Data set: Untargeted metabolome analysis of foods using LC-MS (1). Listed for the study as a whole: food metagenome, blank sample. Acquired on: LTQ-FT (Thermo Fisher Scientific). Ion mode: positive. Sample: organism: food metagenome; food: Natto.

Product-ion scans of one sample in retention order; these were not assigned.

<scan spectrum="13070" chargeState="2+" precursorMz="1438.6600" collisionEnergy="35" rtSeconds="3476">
<mz>1849.8899 1856.5917 1908.6555 1929.2351 1930.1740 1934.7009 1935.6268 1953.1320 1957.7745 1959.2434 1966.8396 1975.2008 1977.8640 1979.4750 1980.2800 1982.3478 1985.9674 1987.1571 1992.6970 1993.3549 1996.7550 1998.2174</mz>
<i>7.9 14.8 25.8 39.4 21.9 100.0 9.8 4.7 13.0 5.3 11.3 5.3 12.2 10.1 30.4 5.0 65.2 6.7 3.6 19.8 5.9 16.3</i>
</scan>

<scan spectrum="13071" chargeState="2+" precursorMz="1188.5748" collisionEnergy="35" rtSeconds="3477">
<mz>916.5601 1811.7751 1868.4294 1873.5023 1908.5134 1916.1746 1918.8192 1935.7050 1941.4852 1942.6996 1947.4435 1956.4259 1960.2506 1963.7289 1965.9329 1975.7897 1982.1302 1982.9451 1984.7301 1986.5883 1991.1649 1995.6652</mz>
<i>10.7 33.8 48.6 9.3 8.4 7.2 9.5 22.7 54.1 11.0 8.9 17.6 26.3 31.7 13.0 100.0 16.1 14.7 24.4 9.0 7.8 19.3</i>
</scan>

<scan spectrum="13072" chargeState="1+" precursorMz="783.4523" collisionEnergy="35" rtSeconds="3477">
<mz>308.1888 336.1903 365.2390 373.0742 374.2636 408.1414 489.2581 505.4351 520.9967 521.5980 522.3927 542.4091 597.3302 607.5515 623.7715 644.0587 651.5581 652.2794 665.5159 683.8650 758.0977 765.1138</mz>
<i>10.8 13.8 18.3 22.1 16.5 13.2 8.0 16.4 50.7 21.5 8.7 16.1 14.6 22.2 7.9 27.1 89.4 7.8 26.8 6.7 37.8 100.0</i>
</scan>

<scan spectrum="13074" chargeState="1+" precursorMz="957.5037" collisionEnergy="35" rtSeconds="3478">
<mz>338.3450 569.5540 601.3691 616.3471 622.0643 677.9316 729.4122 747.4824 761.7656 776.9372 791.5716 793.5240 796.6172 810.5408 811.5734 827.6755 828.6864 870.7590 887.9746 924.2404 943.4344 944.2657</mz>
<i>15.6 22.3 27.4 16.5 24.2 23.4 35.1 32.2 20.4 35.4 24.8 61.7 28.2 49.4 33.7 53.5 50.7 63.1 30.2 79.5 100.0 16.0</i>
</scan>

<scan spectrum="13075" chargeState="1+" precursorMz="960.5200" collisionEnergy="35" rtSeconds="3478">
<mz>438.3265 504.0558 570.2523 616.7798 640.8301 643.6099 715.3613 716.3456 778.7802 795.6871 811.3992 827.3513 829.2939 845.4999 875.9830 899.6306 910.0991 930.4405 933.1976 939.3000 941.5435 942.5048</mz>
<i>26.3 32.2 16.7 42.8 23.0 18.8 28.9 26.9 15.6 26.4 52.4 23.4 23.1 35.2 24.6 16.4 44.2 100.0 24.4 56.3 26.1 65.4</i>
</scan>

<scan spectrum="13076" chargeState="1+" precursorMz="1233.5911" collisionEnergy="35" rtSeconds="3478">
<mz>429.3386 474.4319 479.2957 710.4734 862.6150 891.6074 903.5676 988.1636 996.4611 1004.0135 1014.7445 1044.4590 1053.5813 1059.0636 1067.0669 1067.7079 1088.7288 1104.9214 1110.0449 1114.4595 1116.3119 1119.5295</mz>
<i>32.7 40.6 100.0 53.4 24.8 94.0 24.4 99.7 49.3 33.9 70.6 45.9 53.2 39.0 61.1 59.3 36.0 90.2 55.9 41.6 26.4 60.9</i>
</scan>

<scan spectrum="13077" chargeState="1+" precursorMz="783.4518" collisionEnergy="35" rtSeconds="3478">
<mz>410.1860 489.2397 493.2691 504.4799 505.3567 521.1067 527.1577 538.3885 539.3883 552.2868 590.3449 617.4205 618.4081 623.3802 634.5357 651.3862 652.3727 665.4434 666.3312 668.3569 764.7015 765.5261</mz>
<i>9.7 14.7 49.1 14.9 34.6 57.6 10.6 28.3 18.1 11.9 20.6 17.2 52.0 12.4 16.4 93.8 100.0 11.2 17.9 56.6 34.5 57.2</i>
</scan>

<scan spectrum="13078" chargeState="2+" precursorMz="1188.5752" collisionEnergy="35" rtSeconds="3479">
<mz>1669.3971 1820.5177 1887.2577 1907.5580 1909.0577 1916.9630 1919.9081 1923.9620 1928.5012 1944.7667 1946.5139 1954.7928 1958.3450 1959.2024 1964.1082 1966.4205 1969.4056 1970.3040 1971.0208 1975.9259 1979.9988 1990.8043</mz>
<i>6.3 22.1 11.9 12.5 18.8 7.7 9.6 24.2 8.5 82.8 33.5 6.5 7.8 8.4 100.0 51.1 14.3 10.1 5.3 6.9 11.1 71.4</i>
</scan>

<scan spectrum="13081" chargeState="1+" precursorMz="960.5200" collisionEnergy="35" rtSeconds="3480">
<mz>332.2134 671.7816 680.7975 685.6725 687.2994 698.5522 701.3101 729.8398 756.4303 758.8840 811.5356 828.5586 829.5185 840.9487 845.8027 903.7488 914.6986 917.5111 920.9481 931.9894 941.5196 942.3539</mz>
<i>14.3 18.3 14.5 15.3 19.7 16.6 13.7 13.5 36.0 19.3 52.2 77.3 100.0 18.3 20.5 17.4 35.6 25.5 20.5 25.5 34.9 19.3</i>
</scan>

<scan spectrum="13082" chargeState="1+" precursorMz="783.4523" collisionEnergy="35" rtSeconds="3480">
<mz>408.2599 410.3796 493.3138 505.0555 521.1932 527.4949 538.3653 539.1913 552.4523 555.3206 590.5720 606.7428 617.2984 618.3089 651.4326 652.4393 665.4468 666.7233 668.4649 737.5152 764.3947 765.2065</mz>
<i>20.0 17.0 24.5 24.4 50.3 14.3 17.7 22.7 17.1 37.1 29.3 23.4 20.2 97.7 100.0 90.5 22.3 15.5 70.4 14.3 22.2 61.4</i>
</scan>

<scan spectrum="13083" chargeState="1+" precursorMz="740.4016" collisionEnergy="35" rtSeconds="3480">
<mz>263.1640 303.1903 313.2058 331.1946 370.2897 410.3102 478.2713 509.4756 557.3865 575.1046 608.6397 693.0927 694.3265 722.2691</mz>
<i>2.3 9.4 4.8 33.3 1.3 25.1 100.0 1.2 1.3 1.7 2.4 1.3 1.1 2.0</i>
</scan>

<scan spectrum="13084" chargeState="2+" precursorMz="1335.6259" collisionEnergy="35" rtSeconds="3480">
<mz>1258.1141 1647.4086 1778.1757 1853.3844 1873.7948 1890.1687 1894.3889 1908.2668 1927.7499 1930.4778 1937.3552 1939.4344 1957.6448 1964.7042 1971.6721 1978.5817 1982.0139 1988.2838 1989.9603 1991.2932 1996.8762 1999.8352</mz>
<i>4.2 4.0 10.1 5.1 11.7 27.0 100.0 5.4 7.5 26.4 26.2 14.0 4.3 25.9 13.6 4.2 7.3 21.7 10.0 4.4 4.8 75.4</i>
</scan>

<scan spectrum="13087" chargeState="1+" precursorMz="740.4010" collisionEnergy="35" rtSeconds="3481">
<mz>263.1370 303.2472 313.1647 331.1244 410.2156 460.2675 478.2489 607.9139 608.8342 609.5768 675.0571 721.6101 722.3029</mz>
<i>3.9 5.6 3.2 33.8 29.0 5.1 100.0 2.9 4.0 1.4 2.2 1.3 2.3</i>
</scan>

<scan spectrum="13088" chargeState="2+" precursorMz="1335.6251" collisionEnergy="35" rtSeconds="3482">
<mz>1789.2635 1876.5839 1896.1967 1935.2648 1942.0560 1952.4760 1957.9325 1959.7977 1966.7345 1973.7789 1974.6366 1976.7557 1978.0233 1980.9916 1982.0817 1984.1960 1986.1383 1987.5760 1989.0587 1991.0686 1993.7762 1997.7303</mz>
<i>21.9 89.3 100.0 15.3 27.7 90.3 13.9 9.4 45.4 38.6 48.7 24.8 8.5 12.0 64.8 12.3 8.7 9.1 33.0 7.7 15.1 28.2</i>
</scan>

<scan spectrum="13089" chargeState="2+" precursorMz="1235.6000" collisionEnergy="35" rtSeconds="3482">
<mz>1121.6855 1177.3337 1429.2379 1862.4808 1865.1370 1867.8282 1882.4363 1917.5515 1925.8090 1937.1356 1953.0604 1956.3561 1958.4626 1973.7968 1976.0226 1976.9377 1977.7053 1983.9454 1991.4789 1992.1207 1994.9236 1999.0988</mz>
<i>5.2 5.9 7.2 5.1 5.5 9.6 6.2 26.4 8.5 5.3 4.4 6.4 100.0 4.2 6.8 7.7 7.2 31.1 4.2 42.5 25.2 13.4</i>
</scan>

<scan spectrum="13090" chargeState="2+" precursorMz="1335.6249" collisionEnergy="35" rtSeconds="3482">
<mz>1144.5303 1534.4744 1838.5331 1898.0544 1909.3783 1919.3585 1923.1458 1925.7572 1928.5004 1939.8400 1950.2289 1957.1136 1958.5300 1968.1295 1970.2614 1972.6161 1974.5223 1976.8951 1986.8243 1991.1642 1997.2435 1999.7465</mz>
<i>1.5 3.0 3.9 1.8 1.8 1.7 3.1 2.2 7.5 30.4 19.8 1.9 11.9 31.0 2.8 1.7 100.0 2.1 17.9 29.9 6.8 2.2</i>
</scan>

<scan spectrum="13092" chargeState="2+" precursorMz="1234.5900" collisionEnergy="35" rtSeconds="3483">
<mz>1755.2069 1790.5643 1860.0526 1908.6920 1910.3406 1934.9889 1937.3514 1940.2089 1944.9534 1946.0968 1946.9313 1953.9612 1959.1642 1960.1134 1960.9021 1961.9230 1970.6093 1972.9122 1974.1438 1982.4562 1989.8815 1994.2833</mz>
<i>3.4 3.1 2.4 5.6 50.1 2.0 2.0 12.7 7.2 4.5 14.0 2.1 16.4 3.0 3.5 2.2 16.1 12.8 5.1 100.0 9.7 52.2</i>
</scan>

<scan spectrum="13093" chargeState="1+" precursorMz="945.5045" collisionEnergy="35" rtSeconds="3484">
<mz>381.8533 421.3195 439.2448 457.3520 481.4141 579.2669 597.4316 615.3335 633.3925 653.4881 683.4083 701.3447 710.0156 715.4642 766.5813 814.4565 823.1203 828.5532 879.2914 879.9859 895.2545 927.7624</mz>
<i>13.2 62.5 100.0 58.6 8.9 8.9 33.2 83.4 10.4 10.0 13.2 29.7 16.8 14.0 34.4 62.5 92.0 12.6 11.6 44.4 12.4 13.5</i>
</scan>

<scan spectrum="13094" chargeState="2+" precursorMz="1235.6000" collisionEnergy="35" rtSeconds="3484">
<mz>1003.8575 1063.7369 1907.8004 1909.1512 1919.5769 1946.7390 1950.0592 1951.2244 1953.0701 1956.3387 1961.0074 1964.9153 1975.4205 1979.4066 1985.3713 1987.8962 1993.7345 1995.5227 1996.6033 1997.5857 1998.5294 1999.2780</mz>
<i>2.9 3.4 2.9 2.6 4.7 4.6 3.3 3.1 4.4 22.5 7.9 3.4 9.3 15.6 100.0 6.5 26.5 10.7 3.7 17.7 3.6 4.1</i>
</scan>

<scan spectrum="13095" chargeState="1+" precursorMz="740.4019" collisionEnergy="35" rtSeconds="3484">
<mz>245.0396 257.2434 263.1702 303.0785 313.2078 331.0839 410.2822 460.2693 478.2149 478.8918 509.3977 608.2043 609.2613 721.8054 722.4677</mz>
<i>1.6 1.0 7.1 6.6 4.9 38.2 28.9 5.9 100.0 1.6 2.2 3.1 3.3 1.7 1.8</i>
</scan>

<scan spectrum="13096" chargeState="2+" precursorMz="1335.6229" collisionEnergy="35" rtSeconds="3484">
<mz>1777.9172 1814.0994 1898.6589 1921.5533 1923.1920 1935.7771 1942.1749 1943.6198 1946.3083 1949.1495 1957.5773 1959.1042 1961.3690 1963.8004 1969.6520 1978.0648 1979.6600 1981.7758 1984.5953 1989.8085 1992.7045 1997.8043</mz>
<i>7.3 4.4 3.1 2.7 27.3 3.6 100.0 19.8 3.4 8.2 6.3 3.4 9.4 11.5 11.0 3.2 27.0 76.7 13.5 65.1 7.6 12.6</i>
</scan>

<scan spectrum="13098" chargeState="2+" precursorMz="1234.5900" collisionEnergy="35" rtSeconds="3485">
<mz>1389.7095 1867.5514 1872.0095 1896.1840 1898.0568 1900.9949 1911.8503 1914.4176 1934.7561 1935.5704 1941.2103 1944.0710 1947.4010 1951.8123 1956.2743 1962.6648 1965.6683 1968.0476 1980.5969 1984.6198 1989.1204 1996.8270</mz>
<i>3.5 4.2 8.2 8.8 3.5 5.4 18.7 8.6 11.9 11.7 10.8 10.8 5.6 31.3 16.9 65.8 5.9 100.0 20.3 33.6 16.5 4.7</i>
</scan>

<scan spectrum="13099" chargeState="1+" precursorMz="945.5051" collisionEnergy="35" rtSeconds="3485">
<mz>421.2720 578.6241 597.1992 615.3369 628.4898 669.4587 673.7029 689.4696 701.3962 710.4130 716.2379 748.4719 766.7020 797.6641 813.8720 814.6423 823.2957 832.2560 869.6306 879.7039 897.5740 901.6425</mz>
<i>13.0 10.9 13.6 32.6 12.0 12.5 10.5 15.3 10.6 13.3 11.9 11.6 100.0 15.8 30.9 43.9 93.4 56.1 10.2 38.8 31.6 12.3</i>
</scan>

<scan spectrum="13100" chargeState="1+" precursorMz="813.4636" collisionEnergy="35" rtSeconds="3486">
<mz>321.3223 327.3037 399.2232 419.6907 421.4828 431.3814 439.2596 457.3672 488.2550 541.3857 566.4214 579.5425 594.2934 597.5202 615.2677 633.1398 651.1879 681.0917 727.4062 743.1290 759.2212 792.9305</mz>
<i>7.7 4.0 6.3 3.9 40.3 8.3 89.7 70.1 4.9 5.8 4.9 13.6 5.8 61.0 100.0 42.9 3.9 7.8 3.8 13.7 6.1 5.5</i>
</scan>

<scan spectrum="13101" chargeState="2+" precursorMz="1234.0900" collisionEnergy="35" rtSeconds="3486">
<mz>1056.6580 1653.2574 1838.2714 1886.5084 1899.6838 1900.7806 1907.3114 1930.2574 1934.9875 1937.6901 1938.5101 1952.5907 1964.2283 1965.8407 1974.9576 1976.1174 1978.0428 1981.8910 1990.1500 1993.0157 1996.5021 1997.2283</mz>
<i>3.3 5.2 14.3 2.7 10.5 6.6 2.2 5.0 3.2 15.1 2.7 4.1 8.9 5.5 100.0 2.2 15.6 21.0 2.7 16.9 2.2 87.4</i>
</scan>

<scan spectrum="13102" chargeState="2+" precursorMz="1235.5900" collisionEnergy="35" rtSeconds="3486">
<mz>1103.9902 1133.5286 1161.1174 1873.2421 1887.7804 1911.2761 1929.9192 1939.6921 1941.7687 1942.4373 1949.3625 1953.0504 1956.8326 1962.8876 1972.4435 1984.8251 1988.6012 1989.6871 1990.4436 1991.6449 1997.5150 1998.8204</mz>
<i>6.8 3.9 4.0 4.9 68.4 38.3 6.1 18.3 10.8 5.6 9.0 10.6 6.5 11.1 10.2 5.0 8.4 100.0 19.1 7.6 10.8 25.6</i>
</scan>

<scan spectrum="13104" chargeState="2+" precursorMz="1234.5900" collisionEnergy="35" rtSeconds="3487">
<mz>1125.0573 1853.8904 1858.0087 1877.1296 1896.8160 1904.8590 1917.6720 1919.5358 1924.0159 1930.3431 1933.2327 1946.3519 1954.0758 1970.1141 1972.4631 1975.7355 1979.6967 1980.9528 1985.3832 1987.4081 1995.5922 1996.3108</mz>
<i>4.7 5.7 42.5 7.8 15.2 26.5 100.0 13.1 24.0 15.7 54.5 17.8 40.9 7.1 5.8 8.2 6.6 7.3 32.9 7.1 85.4 29.0</i>
</scan>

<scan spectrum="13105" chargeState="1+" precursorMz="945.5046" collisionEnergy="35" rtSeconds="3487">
<mz>421.3887 439.3279 457.4374 581.4957 597.4547 615.2209 680.1642 701.4062 709.8022 715.3367 717.3575 742.7696 766.4848 773.3942 779.5249 811.2265 814.4667 822.9941 879.6887 882.3900 900.7015 928.1164</mz>
<i>45.4 16.6 11.1 12.4 38.1 54.1 12.3 20.0 46.5 19.1 11.3 12.5 81.1 12.8 21.6 20.0 38.0 83.4 100.0 10.9 14.0 35.3</i>
</scan>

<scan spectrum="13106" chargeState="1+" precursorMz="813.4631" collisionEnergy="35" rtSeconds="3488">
<mz>326.1349 339.2513 403.2060 439.3771 447.2368 457.3857 513.5235 516.3843 526.2819 594.4089 597.4612 601.7900 606.6175 615.3999 633.1659 654.7028 666.5257 681.8447 699.5162 750.1276 784.3162 791.2858</mz>
<i>9.9 14.7 10.3 12.6 7.2 48.0 7.0 6.2 10.2 8.5 11.7 12.3 5.2 100.0 21.4 5.2 5.1 25.7 12.4 18.2 11.9 19.5</i>
</scan>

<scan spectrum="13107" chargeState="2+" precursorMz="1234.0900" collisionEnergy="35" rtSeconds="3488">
<mz>615.5356 1208.0210 1823.1407 1874.3796 1875.3031 1883.0238 1894.2083 1903.9138 1919.3973 1920.1385 1925.1857 1941.1771 1950.6403 1956.3451 1962.1202 1962.9890 1966.2307 1968.2745 1983.4817 1986.5411 1994.2371 1995.4139</mz>
<i>6.4 5.4 4.0 4.1 26.0 11.6 11.2 4.0 58.5 21.2 82.3 3.8 12.0 21.2 19.0 7.3 29.8 5.5 6.4 100.0 17.3 11.4</i>
</scan>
